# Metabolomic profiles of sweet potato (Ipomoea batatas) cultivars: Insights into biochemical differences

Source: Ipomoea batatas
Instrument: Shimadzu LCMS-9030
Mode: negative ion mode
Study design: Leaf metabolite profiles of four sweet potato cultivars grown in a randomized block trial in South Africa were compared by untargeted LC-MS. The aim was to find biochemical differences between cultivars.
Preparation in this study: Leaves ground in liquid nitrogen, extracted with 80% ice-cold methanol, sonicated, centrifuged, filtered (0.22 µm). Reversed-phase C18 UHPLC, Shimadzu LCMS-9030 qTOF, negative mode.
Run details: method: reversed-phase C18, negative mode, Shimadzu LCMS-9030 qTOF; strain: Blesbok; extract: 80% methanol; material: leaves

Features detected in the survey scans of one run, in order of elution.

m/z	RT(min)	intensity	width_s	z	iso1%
129.0188	0.73	3.3e3	12	-	-
940.8966	0.73	1.0e3	5	-	-
786.9136	0.73	9.3e2	6	-	-
191.4310	0.73	8.1e2	1	-	-
578.9010	0.74	1.6e3	6	-	-
417.0178	0.74	1.3e3	8	-	-
191.3109	0.74	9.0e2	3	-	-
558.9278	0.74	8.6e2	7	-	-
542.9427	0.74	8.7e2	6	-	-
540.9450	0.74	2.1e3	6	-	-
473.9153	0.75	2.5e3	8	1	25
205.0353	0.75	1.6e3	13	-	-
302.9858	0.75	1.3e3	6	-	-
333.9266	0.75	1.2e3	13	-	-
191.1172	0.76	3.2e3	7	-	-
435.9590	0.76	2.8e3	10	-	-
406.0198	0.76	1.7e3	8	-	-
513.1148	0.77	1.1e3	11	-	-
275.9862	0.78	1.3e3	11	-	-
436.9642	0.78	9.8e2	9	-	-
421.0414	0.79	9.0e2	1	-	-
565.0490	0.79	9.3e2	13	-	-
288.9875	0.79	8.8e2	8	-	-
147.0296	0.80	1.5e3	9	-	-
432.1081	0.80	1.4e3	6	-	-
371.8829	0.80	1.4e3	16	-	-
117.0190	0.80	1.3e3	5	-	-
459.1361	0.81	1.3e3	5	-	-
406.0255	0.81	9.1e2	1	-	-
347.0166	0.81	1.2e3	3	-	-
302.9910	0.82	1.5e3	7	-	-
253.0928	0.83	9.7e2	17	-	-
318.0583	0.83	1.1e3	17	-	-
342.1126	0.83	1.1e3	12	-	-
586.0486	0.83	1.1e3	9	-	-
505.1418	0.85	1.3e3	10	-	-
440.0814	0.85	9.8e2	12	-	-
484.0162	0.86	1.3e3	12	-	-
453.1069	0.86	1.1e3	2	-	-
415.1465	0.86	1.2e3	12	-	-
462.1555	0.86	1.1e3	8	-	-
347.0231	0.86	1.0e3	5	-	-
389.1189	0.86	9.2e2	11	-	-
275.9935	0.87	8.0e2	3	-	-
388.1184	0.89	2.4e3	14	-	-
449.0942	0.89	8.1e2	9	-	-
411.0247	0.89	8.1e2	10	-	-
422.0944	0.91	9.2e2	11	-	-
471.0763	0.92	1.2e3	12	-	-
501.1469	0.93	1.2e3	5	-	-
355.1248	0.93	1.2e3	5	-	-
301.0934	0.93	9.7e2	5	-	-
289.9366	0.93	9.3e2	20	-	-
309.1186	0.94	1.6e3	10	-	-
372.1026	0.95	1.4e3	9	-	-
159.0295	0.97	2.1e3	9	-	-
332.0707	0.98	3.1e3	9	-	-
333.0689	1.00	1.7e3	6	-	-
381.0134	1.00	8.5e2	11	-	-
345.0832	1.02	1.1e3	13	-	-
309.1153	1.03	1.3e3	5	-	-
429.0887	1.06	9.3e2	12	-	-
311.0774	1.07	1.2e3	11	-	-
300.0207	1.08	1.9e3	12	-	-
232.0589	1.08	8.8e2	5	-	-
335.0539	1.09	9.8e2	2	-	-
164.0717	1.10	2.0e3	6	-	-
282.0106	1.10	1.5e3	14	-	-
395.0295	1.12	3.0e3	11	-	-
379.0827	1.12	8.2e2	3	-	-
273.0021	1.12	1.3e3	15	-	-
333.0787	1.14	7.8e2	2	-	-
325.1139	1.14	9.2e2	15	-	-
463.1102	1.15	3.1e3	8	-	-
383.0602	1.16	1.2e3	8	-	-
417.2001	1.20	8.4e2	9	-	-
333.0830	1.23	9.5e2	5	-	-
342.0916	1.23	8.3e2	16	-	-
299.0775	1.26	2.6e3	10	-	-
503.1418	1.28	2.2e3	10	-	-
431.1191	1.28	1.1e3	18	-	-
302.0601	1.30	2.6e3	10	-	-
353.1996	1.30	2.3e3	13	-	-
374.0733	1.31	1.1e3	10	-	-
353.1752	1.33	7.9e2	3	-	-
377.0828	1.34	1.3e3	2	-	-
438.0654	1.34	1.8e3	11	-	-
218.1032	1.35	2.7e3	9	-	-
353.6082	1.36	8.3e2	3	-	-
353.2908	1.36	1.4e3	3	-	-
495.9953	1.37	2.3e3	18	-	-
354.4842	1.38	8.8e2	5	-	-
353.5815	1.38	8.1e2	2	-	-
353.6502	1.39	1.2e3	2	-	-
353.4806	1.39	9.3e2	4	-	-
353.3605	1.39	8.6e2	4	3	91
353.2921	1.40	1.1e3	2	-	-
465.0660	1.40	2.1e3	18	-	-
353.4205	1.40	1.3e3	2	-	-
353.6303	1.41	1.1e3	2	-	-
391.0443	1.43	2.9e3	19	-	-
329.0879	1.43	1.1e3	16	-	-
567.0978	1.44	8.3e2	8	-	-
353.3856	1.44	1.2e3	1	-	-
354.0518	1.44	8.9e2	3	-	-
353.4583	1.45	8.4e2	1	-	-
353.7342	1.45	8.2e2	2	-	-
353.5109	1.46	1.1e3	1	-	-
723.1795	1.46	9.1e2	13	-	-
353.7572	1.46	8.4e2	2	-	-
413.0442	1.46	8.1e2	9	-	-
354.5648	1.46	7.9e2	7	-	-
353.5566	1.47	1.1e3	1	-	-
370.0863	1.47	1.2e3	17	-	-
354.7471	1.47	8.7e2	8	-	-
354.3444	1.47	8.6e2	8	-	-
203.0826	1.48	2.4e3	9	-	-
496.9986	1.48	8.5e2	17	-	-
453.0130	1.48	2.4e3	17	-	-
135.0448	1.48	9.3e2	9	-	-
353.8426	1.49	7.9e2	3	-	-
761.1020	1.49	1.1e3	10	-	-
353.3337	1.49	1.0e3	2	-	-
367.0675	1.49	9.5e2	13	-	-
271.0700	1.49	8.9e2	10	-	-
354.3256	1.49	9.7e2	6	-	-
760.0966	1.50	1.3e3	13	-	-
353.4771	1.50	1.1e3	4	-	-
421.0706	1.50	2.1e3	17	-	-
745.1405	1.50	1.8e3	14	1	41
731.1701	1.50	1.3e3	11	-	-
354.3022	1.50	1.1e3	9	3	49
353.3645	1.50	1.2e3	1	-	-
353.6062	1.50	9.8e2	5	-	-
705.1686	1.51	8.9e2	12	-	-
751.1480	1.51	1.5e3	14	1	42
351.0730	1.51	1.3e3	17	-	-
452.0618	1.51	1.1e3	9	-	-
354.3894	1.51	9.3e2	9	3	90
411.0467	1.52	1.7e3	20	-	-
353.4841	1.52	1.1e3	3	-	-
709.1905	1.52	2.1e3	11	-	-
353.4166	1.52	9.8e2	2	-	-
354.4330	1.52	8.6e2	12	-	-
353.5545	1.52	8.5e2	3	3	78
179.0349	1.52	1.3e3	15	-	-
353.6216	1.52	9.6e2	2	-	-
353.3020	1.52	8.7e2	5	-	-
354.2084	1.53	1.6e3	15	-	-
354.2773	1.53	8.8e2	11	-	-
353.6935	1.53	9.1e2	1	-	-
354.3663	1.53	8.9e2	12	-	-
354.4579	1.53	8.4e2	15	3	75
353.6092	1.54	1.4e3	1	-	-
353.4418	1.54	8.0e2	4	-	-
354.2317	1.55	1.2e3	14	-	-
353.4848	1.55	1.6e3	1	-	-
353.3081	1.55	1.4e3	1	-	-
452.0059	1.55	1.2e3	19	-	-
354.4106	1.55	8.9e2	11	-	-
353.2640	1.55	8.6e2	4	-	-
178.9951	1.56	1.4e3	2	-	-
353.6348	1.56	1.1e3	3	-	-
353.6720	1.57	1.3e3	1	-	-
353.6262	1.57	9.4e2	2	-	-
473.0402	1.57	2.0e3	18	-	-
437.0413	1.57	1.8e3	19	-	-
353.2970	1.58	8.8e2	2	-	-
442.9842	1.58	8.2e2	4	-	-
443.0580	1.58	1.9e3	19	-	-
691.1519	1.58	1.2e3	5	-	-
377.0778	1.61	1.4e3	19	-	-
465.1259	1.62	1.4e3	5	-	-
377.0830	1.63	1.2e3	7	-	-
455.0985	1.64	8.3e2	7	-	-
316.0757	1.66	1.3e3	10	-	-
375.0312	1.66	1.3e3	9	-	-
299.0772	1.66	1.3e3	8	-	-
353.2060	1.66	2.4e3	2	-	-
383.0615	1.66	2.0e3	8	-	-
400.0524	1.66	1.3e3	9	-	-
373.0335	1.68	3.1e3	10	-	-
404.0840	1.69	1.2e3	7	-	-
342.0917	1.69	2.6e3	11	-	-
285.0616	1.70	2.8e3	11	1	20
515.1022	1.71	9.0e2	8	-	-
461.1312	1.74	1.4e3	16	-	-
219.0509	1.75	1.8e3	8	-	-
323.1350	1.79	8.3e2	9	-	-
365.0016	1.80	1.3e3	12	-	-
378.1147	1.87	1.1e3	9	-	-
238.0722	1.89	9.9e2	11	-	-
173.0453	1.89	2.4e3	12	-	-
369.0363	1.89	1.1e3	12	-	-
376.1175	1.89	2.8e3	14	-	-
403.1360	1.90	1.6e3	14	-	-
387.1497	1.91	1.2e3	9	-	-
312.0810	1.91	3.2e3	11	-	-
313.0832	1.92	1.0e3	6	-	-
396.0554	1.93	2.8e3	14	1	28
229.1557	1.95	8.3e2	4	-	-
503.1414	2.01	1.6e3	11	-	-
344.0996	2.03	1.6e3	10	-	-
534.1351	2.03	1.3e3	10	-	-
361.0852	2.04	8.4e2	13	-	-
334.0701	2.05	1.5e3	9	-	-
343.1026	2.05	1.2e3	11	-	-
321.1015	2.05	1.1e3	15	-	-
427.0651	2.05	2.4e3	16	-	-
360.0811	2.06	2.2e3	16	-	-
377.0858	2.06	7.9e2	7	-	-
407.0589	2.08	8.7e2	13	-	-
339.1302	2.09	1.5e3	14	-	-
343.1015	2.11	9.6e2	5	-	-
379.0660	2.11	8.5e2	3	-	-
405.0600	2.11	1.5e3	12	-	-
179.0348	2.12	1.3e3	11	-	-
395.0546	2.13	9.4e2	14	-	-
405.0835	2.13	2.6e3	13	-	-
377.0652	2.15	9.9e2	5	-	-
402.0680	2.17	8.0e2	14	-	-
340.0756	2.21	1.3e3	11	-	-
177.0192	2.22	9.3e2	14	-	-
421.0756	2.23	1.0e3	9	-	-
305.0702	2.24	2.0e3	17	-	-
727.1956	2.25	3.3e3	21	1	35
355.0946	2.26	9.5e2	10	-	-
375.0701	2.26	2.0e3	15	-	-
707.1834	2.27	1.0e3	27	-	-
377.0862	2.28	8.9e2	6	-	-
469.1121	2.29	1.2e3	8	-	-
427.0413	2.29	8.4e2	12	-	-
403.1614	2.31	2.3e3	18	-	-
438.0724	2.31	9.4e2	13	-	-
285.0440	2.31	2.4e3	10	-	-
391.0656	2.33	9.4e2	11	-	-
307.0259	2.33	1.1e3	9	-	-
370.0866	2.33	3.0e3	16	-	-
409.0756	2.35	9.9e2	30	-	-
497.0620	2.36	1.5e3	9	-	-
120.9960	2.36	1.3e3	10	-	-
371.0913	2.36	9.2e2	17	-	-
437.0708	2.37	2.6e3	16	-	-
397.0515	2.38	9.2e2	7	-	-
599.1629	2.39	1.6e3	8	-	-
435.0524	2.40	1.5e3	13	-	-
383.0355	2.41	8.6e2	6	-	-
301.0830	2.41	7.9e2	6	-	-
621.1446	2.42	1.3e3	6	-	-
357.0363	2.42	1.2e3	13	-	-
399.0026	2.43	8.6e2	10	-	-
419.0297	2.43	8.0e2	1	-	-
355.1037	2.47	8.8e2	3	-	-
705.1690	2.48	1.8e3	13	-	-
330.0314	2.49	1.2e3	11	-	-
154.0224	2.50	9.0e2	15	-	-
503.1416	2.51	1.3e3	9	-	-
706.1715	2.54	8.5e2	4	-	-
112.9853	2.54	8.4e2	7	-	-
175.0610	2.56	1.2e3	7	-	-
399.0940	2.63	2.4e3	16	-	-
293.1145	2.63	7.8e2	8	-	-
485.0920	2.72	9.3e2	13	-	-
190.9283	2.72	8.2e2	4	-	-
418.1081	2.73	1.5e3	11	-	-
126.9046	2.76	1.7e3	132	-	-
174.9560	2.80	9.7e2	19	-	-
343.1029	2.80	2.2e3	13	-	-
325.0931	2.84	8.6e2	8	-	-
539.1118	2.85	8.0e2	11	-	-
342.0916	2.87	2.8e3	9	-	-
503.1411	2.87	1.8e3	7	-	-
409.0758	2.88	2.3e3	7	-	-
515.1416	2.88	8.5e2	22	-	-
363.0703	2.89	8.2e2	6	-	-
438.0650	2.93	1.2e3	2	-	-
180.0382	2.94	2.7e3	6	-	-
443.0580	2.94	2.4e3	5	-	-
353.1997	2.95	1.7e3	3	3	35
353.3137	2.95	8.6e2	1	-	-
411.0471	2.95	3.1e3	10	1	22
586.0431	2.96	8.5e2	9	-	-
353.5137	2.96	1.7e3	1	-	-
353.9818	2.96	8.2e2	2	-	-
473.0405	2.96	1.8e3	15	-	-
437.0428	2.96	1.3e3	10	-	-
717.1666	2.97	1.7e3	10	1	40
423.0804	2.97	1.0e3	10	-	-
707.3466	2.98	3.3e3	5	-	-
452.0053	2.98	1.7e3	14	-	-
707.4780	2.98	1.1e3	1	-	-
422.0789	2.98	3.2e3	11	-	-
353.3023	2.98	1.2e3	2	-	-
708.0660	2.98	9.8e2	3	-	-
353.5654	2.98	9.8e2	2	-	-
707.4680	2.99	1.8e3	2	2	73
708.0955	2.99	1.2e3	4	-	-
407.0077	2.99	1.2e3	16	-	-
707.5004	3.00	1.7e3	2	-	-
391.0461	3.00	1.5e3	4	-	-
708.6275	3.00	1.0e3	1	-	-
353.6640	3.00	9.9e2	2	-	-
708.3705	3.00	2.2e3	3	-	-
353.3900	3.00	1.4e3	4	2	35
707.9143	3.01	1.3e3	3	-	-
696.1879	3.01	1.5e3	10	1	39
707.8298	3.01	1.8e3	3	-	-
729.3053	3.01	1.1e3	4	-	-
707.7409	3.02	1.4e3	2	-	-
708.0202	3.02	1.7e3	2	-	-
353.8335	3.02	1.3e3	3	-	-
353.9498	3.03	1.7e3	2	-	-
353.6776	3.03	1.5e3	3	-	-
707.6398	3.03	1.3e3	1	-	-
729.3264	3.03	2.5e3	2	1	48
708.5462	3.03	1.4e3	2	-	-
353.9880	3.03	1.2e3	3	-	-
708.4155	3.03	1.1e3	2	-	-
709.5290	3.03	9.7e2	3	-	-
353.7226	3.04	1.7e3	2	-	-
707.4433	3.04	1.4e3	3	-	-
353.0093	3.04	3.0e3	2	-	-
708.3751	3.04	2.8e3	2	-	-
353.2222	3.04	2.2e3	10	3	82
708.3378	3.04	2.1e3	1	-	-
708.4531	3.04	1.6e3	2	-	-
707.9298	3.04	1.3e3	3	-	-
707.8595	3.04	1.1e3	2	-	-
707.5490	3.04	1.5e3	1	3	143
707.4800	3.05	1.6e3	1	-	-
708.4799	3.05	1.3e3	2	-	-
707.0923	3.05	8.6e2	2	-	-
707.8962	3.05	2.1e3	2	-	-
531.1152	3.05	1.4e3	11	-	-
707.5185	3.05	1.7e3	4	-	-
729.3434	3.06	1.2e3	7	1	52
707.6124	3.06	1.6e3	3	-	-
708.5768	3.06	1.6e3	3	-	-
708.0434	3.07	2.1e3	2	-	-
707.7479	3.07	2.0e3	2	3	83
707.9772	3.07	1.3e3	5	-	-
715.1711	3.07	1.2e3	21	-	-
353.7691	3.07	9.7e2	6	-	-
353.5539	3.07	1.8e3	6	-	-
465.0703	3.07	1.3e3	14	-	-
708.1275	3.08	1.4e3	6	-	-
708.9369	3.08	1.2e3	4	-	-
191.1382	3.08	1.7e3	8	-	-
495.9948	3.08	1.1e3	10	-	-
379.5440	3.08	9.0e2	14	-	-
354.7486	3.08	8.3e2	2	-	-
355.2056	3.08	1.2e3	17	-	-
708.4153	3.08	1.2e3	2	-	-
710.1149	3.08	9.9e2	2	-	-
353.8147	3.09	1.1e3	2	-	-
707.7824	3.09	3.0e3	1	-	-
708.0993	3.09	1.7e3	2	-	-
353.6518	3.09	1.4e3	4	-	-
707.8232	3.09	1.3e3	2	-	-
191.1480	3.09	1.3e3	2	-	-
391.0442	3.09	8.2e2	6	-	-
707.9232	3.10	1.9e3	2	-	-
707.9857	3.10	1.5e3	2	-	-
556.5914	3.10	1.0e3	10	-	-
707.9045	3.10	2.7e3	1	-	-
708.5468	3.10	2.6e3	1	-	-
709.5892	3.10	9.3e2	6	-	-
744.6317	3.10	9.2e2	16	-	-
353.6979	3.11	1.4e3	2	-	-
857.2380	3.11	9.4e2	13	-	-
353.6637	3.11	8.4e2	5	-	-
352.0775	3.11	8.0e2	4	-	-
707.8449	3.11	1.3e3	2	-	-
708.6060	3.12	1.2e3	1	-	-
444.0875	3.12	8.9e2	21	-	-
354.3437	3.12	2.0e3	1	-	-
709.5452	3.12	1.8e3	1	-	-
708.6355	3.12	1.1e3	3	-	-
708.7690	3.12	2.0e3	11	1	57
708.0634	3.12	1.8e3	2	3	156
354.7467	3.12	1.2e3	1	-	-
708.9348	3.13	1.6e3	2	-	-
353.7239	3.13	1.9e3	4	-	-
709.5304	3.13	1.4e3	4	-	-
354.4837	3.13	1.3e3	14	-	-
354.0107	3.13	1.5e3	2	2	63
353.5781	3.14	2.1e3	4	-	-
353.8976	3.14	1.1e3	9	-	-
353.3628	3.14	1.6e3	5	-	-
354.4334	3.14	1.3e3	16	-	-
730.3192	3.14	1.2e3	5	-	-
354.6097	3.14	8.1e2	1	-	-
354.0327	3.14	1.2e3	11	-	-
707.6118	3.15	2.2e3	2	2	97
353.5265	3.15	1.4e3	1	-	-
549.1129	3.15	8.6e2	1	-	-
922.1828	3.15	1.0e3	8	-	-
453.0598	3.15	8.7e2	7	-	-
707.8447	3.16	2.7e3	3	-	-
709.4080	3.16	1.7e3	4	-	-
